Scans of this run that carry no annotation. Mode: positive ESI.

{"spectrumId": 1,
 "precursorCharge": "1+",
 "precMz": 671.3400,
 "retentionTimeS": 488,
 "MZ": [175.0162, 181.0265, 182.0299, 183.0309, 189.0317, 227.0474, 228.0508, 231.0786, 245.0943, 246.0978, 283.1100, 284.1134, 285.1160, 298.1282, 313.1208, 314.1242, 315.1264, 339.1733, 340.1765, 353.1882, 354.1924, 369.1837, 370.1869, 371.1894, 383.1980, 384.2027, 501.1465, 502.1490, 503.1517, 557.2085, 558.2115, 559.2140, 613.2700, 614.2742, 615.2766, 671.3397],
 "ab": [2, 25, 5, 2, 4, 3, 2, 2, 8, 5, 11, 9, 2, 1, 25, 24, 6, 3, 3, 2, 2, 68, 94, 31, 2, 3, 2, 4, 1, 16, 58, 32, 12, 100, 69, 39]}

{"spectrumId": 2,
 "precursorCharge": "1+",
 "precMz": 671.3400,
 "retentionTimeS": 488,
 "MZ": [369.1973, 370.2182, 371.1846, 557.2271, 558.2228, 559.2264, 613.7309, 614.3572, 615.1507, 671.3395],
 "ab": [4, 6, 1, 2, 6, 2, 29, 100, 39, 2]}

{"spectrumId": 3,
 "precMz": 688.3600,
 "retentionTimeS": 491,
 "MZ": [385.1639, 443.5270, 469.9547, 471.2265, 474.3700, 495.0269, 503.5108, 578.9546, 603.1165, 611.3063, 627.8058, 628.5817, 629.4791, 642.3333, 645.6342, 670.2905, 671.4375, 672.1290],
 "ab": [2, 1, 3, 1, 1, 1, 3, 1, 2, 2, 1, 1, 2, 1, 3, 5, 100, 2]}

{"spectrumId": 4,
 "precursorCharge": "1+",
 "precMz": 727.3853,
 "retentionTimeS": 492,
 "MZ": [102.0811, 113.9582, 210.9651, 217.8547, 238.7536, 318.3033, 321.8414, 369.1844, 375.8303, 450.4078, 453.2656, 548.4421, 557.2036, 613.2702, 669.3339, 697.1596, 727.3821],
 "ab": [5, 4, 5, 5, 5, 5, 5, 34, 6, 5, 5, 7, 17, 91, 100, 6, 7]}

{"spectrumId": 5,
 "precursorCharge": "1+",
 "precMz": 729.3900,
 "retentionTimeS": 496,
 "MZ": [644.3429, 669.3299, 670.3541, 671.3440, 671.9814],
 "ab": [1, 16, 100, 55, 2]}

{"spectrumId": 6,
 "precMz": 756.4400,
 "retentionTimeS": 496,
 "MZ": [284.3549, 311.3519, 341.1826, 370.3367, 449.5498, 579.3484, 610.6298, 624.4135, 625.9814, 655.3384, 656.8878, 665.6990, 668.4601, 669.3875, 670.4024, 671.3906, 672.2935, 690.7466, 693.5830, 695.7531, 696.6253, 697.4644, 698.3221, 699.3391, 700.4633, 703.7078, 712.6773, 713.5642, 721.4073, 726.3143, 730.6414, 738.5052, 739.4235, 740.1860, 747.3008, 748.0414],
 "ab": [1, 6, 1, 1, 1, 1, 1, 1, 1, 2, 3, 1, 3, 100, 2, 4, 3, 2, 1, 1, 3, 2, 4, 4, 1, 1, 1, 6, 5, 3, 1, 6, 39, 1, 5, 2]}

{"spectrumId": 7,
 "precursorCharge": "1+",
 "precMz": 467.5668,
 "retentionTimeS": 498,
 "MZ": [120.0752, 121.0583, 167.1013, 168.0571, 432.4053, 448.6759, 449.5282],
 "ab": [17, 22, 100, 4, 1, 4, 35]}

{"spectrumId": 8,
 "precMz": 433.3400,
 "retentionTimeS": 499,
 "MZ": [95.0854, 120.0810, 121.0840, 133.0845, 133.1085, 134.0905, 135.0999, 136.1060, 162.1108, 163.0952, 163.1171, 164.1012, 166.0868, 167.0904, 173.0794, 174.0856, 190.1058, 191.0899, 191.1121, 192.0963, 204.0992, 205.1055, 206.1116, 222.1317, 223.1385, 372.3097, 373.3160, 401.3109, 414.3210, 415.3293, 433.3398],
 "ab": [1, 2, 1, 3, 28, 4, 1, 3, 19, 2, 62, 3, 3, 1, 2, 1, 4, 1, 9, 4, 5, 100, 93, 1, 88, 8, 30, 2, 3, 4, 2]}

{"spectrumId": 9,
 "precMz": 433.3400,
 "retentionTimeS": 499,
 "MZ": [133.1146, 163.1109, 166.0749, 167.1187, 204.2094, 205.1107, 206.1182, 222.1880, 223.1540, 372.3076, 373.3180, 400.3595, 401.3338, 414.4313, 415.4464, 416.2190],
 "ab": [8, 2, 3, 1, 2, 14, 13, 4, 100, 5, 16, 20, 64, 12, 29, 1]}

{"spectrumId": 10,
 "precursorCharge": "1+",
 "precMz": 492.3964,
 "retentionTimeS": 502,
 "MZ": [123.0819, 253.2727, 282.2787, 283.2029, 307.2379, 311.3352, 362.3036, 393.2415, 404.3683, 407.0190, 408.1443, 411.1370, 415.3639, 428.7810, 429.4750, 431.3648, 432.1413, 433.1673, 434.0837, 435.1819, 446.0204, 447.2996, 448.2797, 449.2595, 450.3693, 456.3359, 457.1306, 460.5324, 462.4780, 463.4264, 473.4527, 474.4310, 475.2996, 476.0362, 483.3535, 484.2968],
 "ab": [10, 5, 4, 4, 10, 12, 7, 7, 5, 13, 5, 12, 7, 6, 4, 5, 16, 26, 20, 13, 9, 43, 10, 5, 7, 8, 21, 7, 9, 8, 27, 57, 100, 9, 23, 4]}

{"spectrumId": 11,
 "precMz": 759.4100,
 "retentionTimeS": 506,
 "MZ": [133.0864, 184.0737, 189.0319, 241.0631, 245.0945, 283.2636, 284.2669, 301.1567, 345.1429, 371.1990, 401.2098, 645.3005, 701.3588, 759.4116],
 "ab": [2, 6, 1, 6, 10, 9, 7, 3, 2, 6, 100, 2, 39, 1]}

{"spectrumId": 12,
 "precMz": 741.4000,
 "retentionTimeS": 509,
 "MZ": [133.0859, 195.9838, 219.1740, 220.1775, 270.3189, 283.2634, 309.2753, 313.1205, 369.1824, 522.3420, 571.2236, 599.2559, 600.1503, 627.2844, 655.3186, 659.2854, 683.3476, 684.3502, 741.3987],
 "ab": [3, 1, 2, 1, 1, 12, 1, 1, 11, 2, 2, 2, 1, 29, 3, 3, 100, 2, 31]}

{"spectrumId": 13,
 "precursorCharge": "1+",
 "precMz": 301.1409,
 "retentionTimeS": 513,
 "MZ": [121.0635, 137.1224, 171.0738, 189.1981, 213.2220, 227.1965, 228.8323, 240.2627, 241.1917, 243.0805, 245.1055, 255.2901, 257.1115, 259.0909, 269.1959, 273.1628, 282.3354, 283.2534, 284.2493],
 "ab": [7, 6, 6, 11, 13, 9, 5, 53, 17, 5, 20, 17, 13, 9, 17, 13, 5, 100, 16]}

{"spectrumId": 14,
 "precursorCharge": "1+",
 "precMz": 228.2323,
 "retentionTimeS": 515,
 "MZ": [95.0953, 98.0979, 111.1123, 115.0931, 120.0697, 121.0019, 142.1152, 151.1072, 152.0754, 157.0897, 165.1548, 166.0787, 168.1245, 169.1930, 170.1491, 175.2086, 182.1499, 186.2285, 187.1117, 193.1353, 196.0941, 210.1050, 228.2351],
 "ab": [1, 1, 1, 1, 1, 1, 1, 1, 1, 2, 1, 2, 4, 7, 3, 4, 1, 2, 1, 6, 1, 9, 100]}

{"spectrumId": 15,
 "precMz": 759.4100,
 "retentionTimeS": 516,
 "MZ": [283.2579, 284.2418, 327.3207, 415.2553, 416.4084, 459.3380, 503.0611, 682.3729, 698.5591, 699.4972, 700.5045, 701.3686, 702.5644, 716.5543, 740.2198, 741.5653, 742.5677],
 "ab": [44, 9, 1, 3, 1, 2, 1, 1, 1, 2, 7, 100, 1, 1, 2, 95, 47]}

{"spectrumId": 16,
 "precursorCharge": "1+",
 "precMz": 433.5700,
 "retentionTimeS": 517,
 "MZ": [90.0548, 91.0611, 114.0664, 133.0834, 133.1083],
 "ab": [1, 2, 5, 100, 27]}

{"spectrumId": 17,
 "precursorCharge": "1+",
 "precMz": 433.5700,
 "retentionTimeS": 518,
 "MZ": [91.1045, 114.1434, 133.0706, 134.0236, 414.7430, 416.2216],
 "ab": [2, 3, 100, 3, 7, 3]}

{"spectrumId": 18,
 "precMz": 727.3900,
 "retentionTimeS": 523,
 "MZ": [409.2309, 425.2343, 427.2628, 439.3051, 481.3659, 493.2573, 525.9396, 537.4402, 553.1826, 597.1006, 605.3591, 625.1740, 632.2779, 635.3523, 639.2292, 641.7071, 642.4897, 644.9496, 651.3773, 652.8397, 657.3088, 663.5781, 666.3187, 667.2705, 668.5972, 669.3506, 669.9850, 671.2690, 683.2302, 691.3774, 695.5008, 697.3219, 709.2008, 709.9118, 710.5390, 718.6719],
 "ab": [4, 5, 25, 5, 8, 4, 5, 3, 5, 6, 7, 4, 5, 6, 7, 7, 6, 4, 6, 4, 5, 5, 4, 25, 10, 100, 7, 62, 11, 10, 6, 3, 26, 4, 9, 7]}

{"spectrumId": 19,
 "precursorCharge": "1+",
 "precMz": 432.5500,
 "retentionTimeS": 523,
 "MZ": [91.1266, 114.1547, 132.1390, 133.0591, 306.1386, 320.1937, 321.0711, 322.9569, 355.2705, 377.2902, 396.2873, 397.3461, 414.4861, 415.2664],
 "ab": [2, 5, 4, 100, 1, 2, 2, 1, 1, 2, 1, 1, 15, 16]}

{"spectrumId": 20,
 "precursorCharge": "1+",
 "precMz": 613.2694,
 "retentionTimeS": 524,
 "MZ": [175.0162, 181.0267, 189.0318, 227.0478, 231.0791, 239.0476, 241.0635, 245.0948, 257.0583, 283.1104, 297.1262, 313.1210, 314.1247, 327.1368, 353.1892, 369.1841, 370.1872, 383.1999, 501.1458, 557.2078, 558.2108, 613.2711],
 "ab": [2, 7, 5, 6, 1, 2, 2, 9, 2, 14, 3, 100, 6, 3, 2, 27, 2, 2, 8, 83, 9, 36]}

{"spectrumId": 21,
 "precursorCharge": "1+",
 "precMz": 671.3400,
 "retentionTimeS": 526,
 "MZ": [175.0147, 181.0265, 182.0300, 183.0306, 189.0319, 227.0476, 245.0945, 246.0978, 257.0586, 283.1100, 283.2633, 284.1132, 285.1155, 298.1299, 313.1206, 314.1241, 315.1264, 339.1705, 340.1765, 354.1902, 369.1836, 370.1868, 371.1893, 383.1977, 384.2028, 385.2069, 501.1416, 502.1469, 503.1471, 557.2075, 558.2114, 559.2137, 613.2697, 614.2740, 615.2764, 671.3392],
 "ab": [2, 27, 6, 1, 5, 4, 10, 5, 2, 11, 3, 8, 3, 2, 27, 24, 7, 2, 2, 3, 69, 100, 40, 2, 3, 2, 2, 4, 2, 15, 56, 41, 9, 99, 83, 48]}

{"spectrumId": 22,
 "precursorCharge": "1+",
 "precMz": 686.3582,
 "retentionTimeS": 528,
 "MZ": [269.2738, 296.2609, 385.8850, 389.0935, 415.1901, 427.2872, 429.1930, 431.3723, 439.3497, 441.3343, 459.2457, 496.3917, 503.3519, 520.2957, 525.3408, 529.5830, 544.1970, 550.5641, 569.5416, 580.2413, 598.4307, 599.1181, 600.5781, 612.5885, 623.1073, 623.7898, 626.1904, 627.4378, 628.4963, 630.0507, 642.6928, 651.7629, 656.5441, 668.4019, 669.4883, 671.1631],
 "ab": [5, 5, 5, 5, 6, 7, 11, 7, 5, 5, 58, 7, 5, 15, 6, 6, 5, 5, 5, 6, 10, 5, 10, 15, 5, 5, 29, 13, 16, 15, 7, 5, 9, 62, 100, 5]}

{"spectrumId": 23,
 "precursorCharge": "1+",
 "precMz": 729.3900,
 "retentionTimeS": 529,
 "MZ": [267.1770, 367.3508, 413.3311, 420.2548, 441.2994, 459.2261, 473.2543, 481.1263, 539.3911, 583.5606, 599.2758, 603.4523, 605.6113, 610.7915, 613.1301, 614.2444, 641.3672, 643.5795, 644.3925, 646.4691, 648.1400, 651.5212, 662.8128, 667.4358, 669.3384, 670.3964, 671.4042, 672.2329, 673.4433, 685.6603, 691.0363, 692.7385, 710.6503, 711.5372, 712.5460, 719.6666],
 "ab": [7, 3, 4, 3, 3, 5, 3, 3, 6, 5, 6, 3, 7, 7, 10, 7, 3, 4, 9, 4, 3, 4, 4, 3, 79, 100, 57, 3, 3, 10, 6, 3, 8, 19, 5, 7]}

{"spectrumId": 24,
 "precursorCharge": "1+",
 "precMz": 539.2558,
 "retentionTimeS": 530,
 "MZ": [131.0605, 141.0086, 144.0520, 145.1325, 159.0692, 174.9790, 231.0246, 253.0600, 287.0635, 483.1815, 521.3124],
 "ab": [5, 2, 2, 1, 49, 18, 34, 18, 2, 100, 2]}

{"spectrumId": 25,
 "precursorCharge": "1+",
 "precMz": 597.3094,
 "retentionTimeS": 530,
 "MZ": [90.8731, 93.9155, 137.0583, 146.9248, 157.9821, 184.0730, 218.2001, 229.1437, 283.2636, 284.2672, 401.2508, 500.4974, 558.9584],
 "ab": [11, 11, 12, 11, 11, 17, 13, 14, 100, 31, 12, 12, 13]}

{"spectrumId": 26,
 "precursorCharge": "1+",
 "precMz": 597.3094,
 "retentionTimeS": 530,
 "MZ": [219.1861, 283.1687, 351.2295, 371.3719, 383.2943, 387.0888, 409.2440, 425.1911, 439.3358, 465.3091, 467.3040, 481.1746, 489.4500, 491.0310, 502.6811, 509.3270, 521.3085, 534.3714, 535.6877, 536.4921, 537.3497, 538.3749, 539.1969, 540.0756, 551.4691, 552.2241, 553.2823, 560.6522, 561.4389, 562.4766, 564.4748, 565.3270, 567.2321, 578.4984, 579.3856, 580.4391],
 "ab": [7, 20, 5, 6, 9, 5, 5, 7, 5, 6, 6, 7, 5, 6, 9, 6, 5, 6, 7, 10, 28, 8, 20, 7, 6, 5, 7, 5, 24, 10, 8, 5, 5, 31, 100, 27]}

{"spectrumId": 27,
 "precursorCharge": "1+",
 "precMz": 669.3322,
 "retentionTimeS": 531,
 "MZ": [175.0154, 181.0264, 189.0314, 227.0472, 231.0786, 239.0467, 241.0637, 245.0942, 257.0583, 283.1098, 295.1090, 297.1257, 313.1206, 327.1360, 339.1724, 353.1877, 369.1833, 383.1988, 501.1447, 557.2070, 613.2701, 669.3333],
 "ab": [1, 19, 3, 3, 1, 1, 1, 8, 2, 13, 1, 2, 33, 2, 3, 3, 100, 4, 4, 55, 92, 41]}

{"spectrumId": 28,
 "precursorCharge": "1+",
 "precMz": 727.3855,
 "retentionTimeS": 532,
 "MZ": [307.0065, 322.9018, 363.3627, 374.6977, 381.2186, 408.3999, 411.3577, 427.2137, 434.8165, 438.2833, 451.5420, 465.5324, 471.7196, 545.4095, 551.4442, 569.2028, 601.9960, 606.8757, 615.3625, 638.4067, 650.6960, 652.4568, 667.3980, 668.9153, 669.5742, 684.0764, 685.2717, 686.7927, 689.4409, 691.5489, 696.9776, 702.2710, 708.5099, 709.5303, 710.4051, 719.0530],
 "ab": [8, 22, 8, 8, 10, 12, 7, 9, 10, 16, 8, 12, 8, 16, 17, 9, 18, 14, 20, 8, 9, 11, 50, 38, 100, 10, 13, 8, 7, 19, 33, 10, 25, 37, 8, 13]}

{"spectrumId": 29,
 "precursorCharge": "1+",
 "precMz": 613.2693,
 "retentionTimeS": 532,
 "MZ": [175.0157, 181.0264, 189.0316, 227.0475, 231.0789, 239.0474, 241.0634, 245.0945, 257.0577, 283.1099, 297.1255, 313.1207, 327.1364, 353.1894, 369.1836, 383.1983, 501.1456, 557.2073, 613.2705],
 "ab": [2, 7, 5, 5, 1, 2, 2, 8, 2, 13, 3, 100, 3, 1, 27, 2, 8, 80, 36]}

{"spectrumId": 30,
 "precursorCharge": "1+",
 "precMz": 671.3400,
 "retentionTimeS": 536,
 "MZ": [133.0854, 147.1179, 175.0170, 181.0263, 182.0298, 183.0303, 189.0303, 225.0326, 227.0456, 245.0936, 246.0972, 281.0938, 283.1104, 283.2637, 284.1136, 284.2668, 285.1159, 313.1204, 314.1237, 315.1257, 340.1768, 369.1831, 370.1866, 370.9857, 371.1894, 384.2074, 427.0476, 503.0785, 503.1333, 557.2118, 558.2116, 559.2117, 613.2664, 614.2734, 615.2743, 671.3373],
 "ab": [2, 2, 2, 19, 5, 2, 3, 5, 2, 7, 2, 4, 8, 28, 7, 11, 3, 18, 19, 7, 3, 51, 75, 3, 44, 2, 3, 6, 2, 7, 33, 46, 4, 58, 100, 54]}

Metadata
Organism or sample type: Homo sapiens
Mass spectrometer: LTQ Velos ETD
Material: cerebrospinal fluid
Clinical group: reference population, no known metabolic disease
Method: LC-MS/MS lipidomics, positive mode
Dataset: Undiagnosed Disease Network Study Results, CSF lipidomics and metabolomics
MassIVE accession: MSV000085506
